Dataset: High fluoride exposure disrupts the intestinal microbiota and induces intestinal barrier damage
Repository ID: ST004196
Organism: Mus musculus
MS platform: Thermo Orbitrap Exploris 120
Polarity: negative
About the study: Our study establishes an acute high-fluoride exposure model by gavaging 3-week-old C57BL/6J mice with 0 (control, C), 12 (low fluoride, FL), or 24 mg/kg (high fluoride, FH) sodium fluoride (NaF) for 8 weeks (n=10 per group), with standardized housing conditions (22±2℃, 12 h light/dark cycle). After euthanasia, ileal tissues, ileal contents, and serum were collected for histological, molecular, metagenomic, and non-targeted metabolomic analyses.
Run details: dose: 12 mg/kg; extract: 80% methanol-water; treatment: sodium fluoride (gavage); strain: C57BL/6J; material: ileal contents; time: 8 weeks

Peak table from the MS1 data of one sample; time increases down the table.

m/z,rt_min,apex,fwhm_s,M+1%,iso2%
827.265,0.95,5.0e5,2,40,-
302.000,0.95,4.9e5,6,-,-
271.031,0.95,4.7e5,2,-,-
259.057,0.95,4.6e5,2,-,-
863.241,0.95,4.4e5,2,-,-
299.000,0.95,4.1e5,2,-,-
347.073,0.95,4.1e5,1,-,-
343.124,0.95,4.1e5,3,-,-
111.020,0.95,3.0e6,2,-,-
335.049,0.95,2.8e6,1,-,-
173.009,0.95,2.8e6,2,-,-
271.006,0.95,2.6e6,2,-,-
873.271,0.95,1.8e6,2,33,9
271.990,0.95,1.8e6,3,-,-
245.114,0.95,1.6e6,2,11,-
264.988,0.95,1.3e6,2,-,-
145.014,0.95,1.2e6,2,-,-
217.082,0.95,1.2e6,3,-,-
135.031,0.95,1.2e6,1,-,-
218.067,0.95,1.2e6,2,-,-
210.007,0.95,1.2e6,2,-,-
261.072,0.95,1.2e6,2,-,-
231.062,0.95,1.1e6,1,-,-
187.041,0.95,1.1e6,2,-,-
337.078,0.95,1.1e6,2,26,-
237.061,0.95,9.7e5,1,-,-
278.124,0.95,8.4e5,2,-,-
332.109,0.95,8.4e5,2,-,-
201.038,0.95,8.3e5,2,-,-
833.241,0.95,8.2e5,1,33,-
603.176,0.95,7.6e5,2,-,-
209.012,0.95,7.3e5,1,-,-
116.035,0.95,7.1e5,3,-,-
292.035,0.95,7.1e5,2,-,-
444.136,0.95,6.8e5,2,-,-
158.046,0.95,6.7e5,2,-,-
148.043,0.95,6.7e5,2,-,-
210.044,0.95,6.6e5,2,-,-
163.061,0.95,6.6e5,2,-,-
237.054,0.95,6.6e5,1,-,-
190.072,0.95,6.5e5,1,-,-
619.172,0.95,6.3e5,2,-,-
217.119,0.95,6.3e5,2,-,-
189.040,0.95,5.9e5,2,-,-
353.072,0.95,5.9e5,2,-,-
195.033,0.95,5.8e5,2,-,-
194.012,0.95,5.5e5,2,-,-
219.051,0.95,5.5e5,2,-,-
216.099,0.95,5.5e5,2,-,-
185.056,0.95,5.4e5,1,-,-
272.088,0.95,5.4e5,2,-,-
249.007,0.95,5.3e5,2,-,-
229.082,0.95,5.2e5,1,-,-
515.124,0.95,5.2e5,1,-,-
419.105,0.95,5.1e5,1,-,-
311.098,0.95,5.0e5,2,-,-
236.023,0.95,4.9e5,2,-,-
357.086,0.95,4.8e5,1,-,-
111.009,0.95,4.8e5,2,-,-
855.261,0.95,4.7e5,2,-,-
244.130,0.95,4.5e5,2,-,-
589.161,0.95,4.3e5,2,-,-
411.090,0.95,4.3e5,1,-,-
357.140,0.95,4.3e5,2,-,-
334.034,0.95,4.3e5,1,-,-
322.045,0.95,4.3e5,2,-,-
368.022,0.95,4.1e5,2,-,-
319.054,0.95,4.0e5,1,-,-
344.109,0.95,4.0e5,2,-,-
187.108,0.95,4.0e5,2,-,-
318.094,0.95,4.0e5,2,-,-
917.298,0.95,4.0e5,1,-,-
220.082,0.95,3.9e5,2,-,-
289.067,0.96,3.0e6,2,16,-
275.088,0.96,2.5e6,2,13,-
197.990,0.96,2.3e6,2,-,-
204.087,0.96,2.0e6,2,8,-
372.104,0.96,1.9e6,1,13,-
794.256,0.96,1.9e6,2,38,-
427.108,0.96,1.8e6,2,19,-
203.019,0.96,1.8e6,2,-,-
180.033,0.96,1.4e6,2,-,-
350.108,0.96,1.4e6,2,-,-
186.040,0.96,1.4e6,2,-,-
174.040,0.96,1.3e6,2,-,-
299.037,0.96,1.1e6,2,-,-
247.093,0.96,1.0e6,2,-,-
632.203,0.96,8.4e5,2,26,-
431.140,0.96,8.3e5,2,-,-
245.077,0.96,8.2e5,5,-,-
322.114,0.96,8.2e5,2,-,-
216.051,0.96,8.2e5,2,-,-
231.967,0.96,7.6e5,2,-,-
458.115,0.96,7.4e5,1,-,-
309.082,0.96,7.4e5,2,-,-
280.068,0.96,6.7e5,1,-,-
173.056,0.96,6.5e5,2,-,-
956.308,0.96,6.1e5,2,39,-
383.118,0.96,6.1e5,1,-,-
122.024,0.96,6.1e5,3,-,-
329.110,0.96,5.8e5,2,-,-
325.113,0.96,5.5e5,2,-,-
177.076,0.96,4.9e5,1,-,-
495.146,0.96,4.9e5,1,-,-
318.130,0.96,4.4e5,2,-,-
204.051,0.96,4.2e5,2,-,-
346.124,0.96,4.1e5,2,-,-
260.077,0.96,4.1e5,3,-,-
147.030,0.96,4.0e5,1,-,-
279.038,0.96,2.0e6,3,9,27
295.103,0.96,1.7e6,2,-,-
308.099,0.96,1.5e6,2,-,-
217.035,0.96,8.3e5,5,-,-
294.065,0.96,8.3e5,2,-,-
257.077,0.96,7.2e5,1,-,-
202.072,0.96,5.3e5,2,-,-
232.975,0.96,5.0e5,2,-,-
354.042,0.96,4.9e5,8,-,-
470.150,0.96,4.7e5,2,-,-
341.028,0.96,4.5e5,2,-,-
321.075,0.96,4.3e5,2,-,-
172.061,0.96,4.0e5,3,-,-
404.130,0.96,5.7e5,2,-,-
384.093,0.96,5.3e5,3,-,-
182.045,0.96,4.2e5,2,-,-
188.949,0.97,7.6e5,3,-,-
159.029,0.98,4.5e5,4,-,-
266.089,0.98,1.5e6,2,10,-
301.049,0.99,4.9e5,5,18,-
234.061,0.99,4.0e5,4,-,-
383.121,1.00,3.0e6,2,19,3
323.098,1.00,1.3e6,3,-,-
248.053,1.00,1.1e6,4,-,-
360.129,1.00,1.1e6,3,-,-
297.021,1.00,7.1e5,8,-,-
274.104,1.00,6.5e5,3,-,-
371.156,1.00,5.4e5,4,-,-
361.140,1.00,2.0e6,2,25,-
596.133,1.00,1.9e6,2,31,10
461.064,1.00,1.6e6,3,25,6
451.035,1.00,1.1e6,3,24,34
373.136,1.00,7.0e5,3,16,-
506.062,1.00,4.9e5,2,22,-
238.025,1.00,4.2e5,3,-,-
245.114,1.01,1.8e6,3,12,-
98.956,1.01,6.5e5,26,-,-
375.151,1.01,4.5e5,3,-,-
512.018,1.01,4.4e5,3,-,-
513.025,1.01,4.0e5,3,-,-
325.996,1.01,1.6e6,4,15,-
231.134,1.01,9.8e5,2,12,-
325.113,1.01,6.7e5,3,14,-
295.103,1.02,3.4e6,3,12,-
75.009,1.02,1.7e6,127,-,-
203.103,1.02,6.2e5,2,10,-
189.040,1.03,1.1e6,3,9,-
257.077,1.03,1.2e6,3,12,-
258.145,1.03,4.4e5,3,-,-
264.018,1.04,9.6e5,6,10,-
235.926,1.04,8.0e5,6,-,-
282.084,1.04,6.7e5,3,11,21
146.938,1.04,5.2e5,4,-,-
541.159,1.04,4.2e5,5,36,-
267.073,1.05,1.5e6,3,11,-
190.928,1.05,1.1e6,6,-,-
255.054,1.05,4.0e5,3,23,37
309.109,1.05,6.6e5,3,-,-
302.099,1.05,1.2e6,3,14,-
376.135,1.05,6.1e5,3,16,-
260.023,1.05,5.7e5,3,-,-
227.067,1.06,3.4e6,2,9,-
274.140,1.06,1.1e6,3,14,-
317.098,1.06,9.7e5,3,-,-
325.034,1.06,5.5e5,2,-,-
332.146,1.06,4.8e5,3,-,-
187.108,1.06,1.2e6,3,-,-
255.995,1.06,7.9e5,5,-,-
112.985,1.06,7.1e5,178,-,-
115.003,1.06,6.8e5,3,-,-
341.011,1.06,5.4e5,6,-,-
411.085,1.06,4.5e5,3,22,-
261.109,1.06,4.4e5,4,-,-
290.062,1.07,2.2e6,2,13,-
345.093,1.07,1.4e6,2,18,-
204.087,1.07,8.3e5,3,-,-
230.066,1.07,7.1e5,6,13,-
321.028,1.07,5.3e5,4,-,-
223.028,1.07,5.0e5,3,-,-
459.171,1.07,4.2e5,2,-,-
414.114,1.07,4.2e5,2,-,-
323.098,1.07,2.5e6,3,13,-
335.091,1.07,1.8e6,3,14,-
248.023,1.07,1.1e6,3,-,-
218.067,1.07,8.3e5,4,12,-
231.134,1.07,7.0e5,2,-,-
302.033,1.07,5.3e5,3,-,-
173.093,1.08,2.4e6,3,8,-
73.029,1.08,1.1e6,3,-,-
694.278,1.08,8.3e5,2,29,-
254.070,1.08,7.5e5,3,-,-
222.040,1.08,7.2e5,3,-,-
426.064,1.08,6.8e5,4,20,15
358.124,1.08,6.6e5,2,-,-
99.009,1.08,5.0e5,3,-,-
315.979,1.08,4.8e5,13,-,-
207.015,1.08,4.0e5,3,-,-
302.065,1.08,1.6e6,2,13,35
217.119,1.08,1.4e6,2,13,-
364.056,1.08,1.1e6,2,10,-
186.040,1.08,8.8e5,3,-,-
384.115,1.08,6.3e5,2,-,-
344.098,1.08,6.2e5,2,-,-
533.185,1.08,5.6e5,2,-,-
165.022,1.08,4.7e5,6,-,-
244.130,1.08,4.6e5,5,-,-
371.021,1.08,4.3e5,10,-,-
397.147,1.09,1.3e6,2,17,-
312.094,1.09,5.5e5,2,-,-
88.040,1.09,1.2e6,3,-,-
329.087,1.09,7.4e5,4,-,-
361.069,1.09,5.0e5,3,-,-
190.072,1.10,1.2e6,3,-,-
310.113,1.10,4.1e5,4,-,-
194.927,1.10,4.0e5,15,-,-
339.166,1.10,1.6e6,3,20,-
297.118,1.11,1.7e6,4,13,-
103.040,1.11,4.0e5,8,-,-
309.118,1.12,4.5e5,7,-,-
314.109,1.12,4.3e5,2,-,-
372.093,1.12,4.2e5,3,-,-
233.012,1.12,1.2e6,6,-,-
287.090,1.12,1.1e6,4,11,30
363.032,1.12,7.1e5,4,-,-
262.129,1.12,4.6e5,7,-,-
322.069,1.12,4.4e5,3,-,-
200.056,1.12,4.2e5,6,-,-
320.054,1.12,4.1e5,4,-,-
292.140,1.12,2.0e6,7,13,-
287.055,1.12,6.9e5,3,-,-
205.065,1.12,5.6e5,2,-,-
328.116,1.12,5.0e5,4,-,-
202.108,1.12,4.0e5,5,-,-
215.032,1.13,3.1e6,3,7,32
485.150,1.13,2.7e6,2,19,7
130.087,1.13,1.7e6,3,6,-
345.141,1.13,5.6e5,3,-,-
215.103,1.13,4.6e5,3,-,-
417.096,1.13,4.4e5,3,18,-
112.937,1.13,2.8e6,19,-,-
361.106,1.13,2.6e6,3,16,15
491.196,1.13,2.1e6,3,19,-
205.071,1.13,1.1e6,3,10,-
406.103,1.13,1.1e6,4,19,-
255.959,1.13,6.9e5,3,-,-
308.080,1.13,6.0e5,3,-,-
360.098,1.13,5.1e5,4,-,-
576.281,1.13,4.7e5,2,27,-
265.988,1.14,1.5e6,4,9,30
231.098,1.14,7.1e5,6,14,-
412.060,1.14,7.1e5,5,33,-
284.025,1.14,5.8e5,6,-,-
257.957,1.14,4.6e5,3,-,-
427.145,1.14,4.3e5,3,19,-
209.012,1.14,4.1e5,4,-,-
274.022,1.14,4.1e5,5,-,-
230.114,1.15,2.0e6,3,10,-
88.988,1.15,1.1e6,6,-,-
273.145,1.15,4.5e5,4,-,-
541.159,1.15,4.4e5,3,24,-
191.056,1.15,4.0e5,3,-,-
237.091,1.15,2.7e6,3,8,4
303.049,1.15,1.8e6,2,10,31
201.124,1.15,1.1e6,3,11,-
325.106,1.15,8.1e5,3,12,-
281.973,1.15,5.3e5,9,18,-
301.069,1.15,4.5e5,2,-,-
365.040,1.15,4.2e5,3,-,-
265.092,1.16,2.7e6,3,7,-
330.068,1.16,5.7e5,3,-,-
328.088,1.16,4.2e5,3,-,-
242.051,1.16,4.1e5,7,-,-
173.045,1.16,1.0e6,4,11,-
279.995,1.17,8.1e5,7,-,-
186.077,1.17,7.7e5,3,-,-
285.969,1.17,5.0e5,10,-,-
213.124,1.18,1.7e6,5,11,-
318.130,1.18,4.6e5,3,14,-
509.150,1.21,8.4e5,5,26,6
238.021,1.22,8.3e5,4,11,10
204.087,1.23,4.8e5,4,10,-
214.017,1.24,1.5e6,10,9,-
117.019,1.26,6.9e5,29,-,-
313.053,1.26,4.4e5,5,13,12
346.125,1.26,7.7e5,5,15,-
196.884,1.30,6.4e5,34,-,-
211.072,1.31,4.8e5,5,10,-
288.119,1.32,1.6e6,5,12,-
295.103,1.32,3.4e6,5,13,3
237.087,1.32,4.9e5,5,12,-
88.988,1.32,1.2e6,3,-,-
160.842,1.34,1.8e6,114,-,-
88.988,1.35,1.3e6,1,3,-
162.839,1.35,1.8e6,36,-,-
257.077,1.37,5.0e5,6,14,-
347.097,1.37,1.9e6,7,17,3
164.836,1.38,5.5e5,37,-,-
394.074,1.40,6.1e5,7,-,-
88.988,1.42,1.3e6,5,-,-
372.093,1.45,1.0e6,6,18,-
316.151,1.46,5.4e5,5,14,-
384.093,1.47,5.2e5,7,22,-
386.119,1.49,7.7e5,9,-,-
88.988,1.49,1.1e6,2,-,-
207.931,1.50,5.6e5,34,-,-
192.894,1.53,3.1e6,44,-,-
295.093,1.53,4.0e5,6,-,-
215.140,1.53,7.7e5,6,-,-
88.988,1.54,1.4e6,4,-,-
194.889,1.54,4.6e5,41,-,-
483.125,1.58,1.3e6,8,25,-
304.078,1.61,2.1e6,7,12,3
401.923,1.61,8.2e5,7,-,-
277.086,1.63,3.3e6,6,11,5
242.086,1.63,5.7e5,7,11,-
365.947,1.63,5.2e5,7,13,57
403.920,1.64,7.3e5,7,15,34
88.988,1.65,1.6e6,4,-,-
197.808,1.65,1.7e6,27,-,-
195.810,1.65,1.4e6,26,-,-
222.040,1.66,1.3e6,6,-,-
199.805,1.66,8.4e5,26,-,-
190.928,1.67,3.3e6,34,-,-
187.861,1.69,3.0e6,30,-,-
214.880,1.70,7.9e5,22,-,-
180.899,1.70,4.4e5,29,-,-
207.836,1.71,5.8e5,23,-,-
336.858,1.71,4.8e5,24,-,-
146.938,1.72,1.4e6,34,-,-
189.858,1.72,2.0e6,29,-,-
205.839,1.73,6.0e5,23,-,-
88.988,1.75,1.4e6,5,-,-
304.078,1.77,1.6e6,5,14,-
88.988,1.78,1.4e6,2,-,-
548.256,1.78,5.5e5,6,-,-
474.072,1.79,8.9e5,7,-,-
289.944,1.79,2.9e6,7,10,65
419.045,1.79,1.9e6,5,20,31
299.972,1.79,1.9e6,7,-,-
215.032,1.79,9.8e5,6,-,-
593.145,1.79,9.5e5,5,40,9
712.219,1.79,8.2e5,4,39,12
164.071,1.80,3.2e6,6,-,-
205.071,1.80,7.0e5,5,9,-
311.005,1.80,6.2e5,9,-,-
548.148,1.80,6.1e5,5,28,14
367.124,1.80,4.0e5,7,17,-
301.969,1.81,6.2e5,7,15,-
187.061,1.81,4.4e5,6,-,-
235.072,1.81,8.4e5,6,-,-
428.066,1.81,4.0e5,7,-,-
217.119,1.82,1.6e6,5,10,-
318.009,1.82,5.7e5,8,-,-
316.963,1.82,4.1e5,9,-,-
88.988,1.83,1.9e6,4,-,-
308.993,1.83,4.2e5,11,-,-
115.040,1.88,4.3e5,25,-,-
88.988,1.89,1.5e6,1,-,-
88.988,1.95,1.6e6,4,-,-
88.988,2.02,1.3e6,6,-,-
201.124,2.02,8.8e5,6,12,-
225.088,2.10,2.3e6,9,11,2
88.988,2.11,1.3e6,4,-,-
88.988,2.15,1.3e6,3,-,-
287.033,2.18,4.0e5,6,14,6
88.988,2.18,1.3e6,2,-,-
189.858,2.22,2.1e6,63,-,-
146.938,2.26,1.5e6,26,-,-
180.899,2.28,4.9e5,60,-,-
88.988,2.28,1.3e6,6,-,-
190.928,2.30,3.4e6,62,-,-
146.938,2.30,1.5e6,2,-,-
198.936,2.30,7.7e5,66,-,-
187.861,2.31,3.3e6,65,-,-
288.156,2.31,5.6e5,7,14,-
336.858,2.31,5.5e5,52,-,-
88.988,2.35,1.2e6,4,-,-
88.988,2.40,1.3e6,7,-,-
431.119,2.44,5.5e5,13,-,-
214.880,2.45,9.8e5,56,-,-
146.938,2.49,1.4e6,3,-,-
382.099,2.51,7.4e5,12,-,-
88.988,2.52,1.3e6,3,-,-
287.033,2.55,4.6e5,6,-,-
146.938,2.57,1.3e6,27,-,-
88.988,2.57,1.4e6,4,-,-
88.988,2.61,1.3e6,3,-,-
207.931,2.62,5.2e5,75,-,-
88.988,2.65,1.2e6,2,-,-
227.140,2.65,9.9e5,7,12,-
205.839,2.66,8.0e5,53,-,-
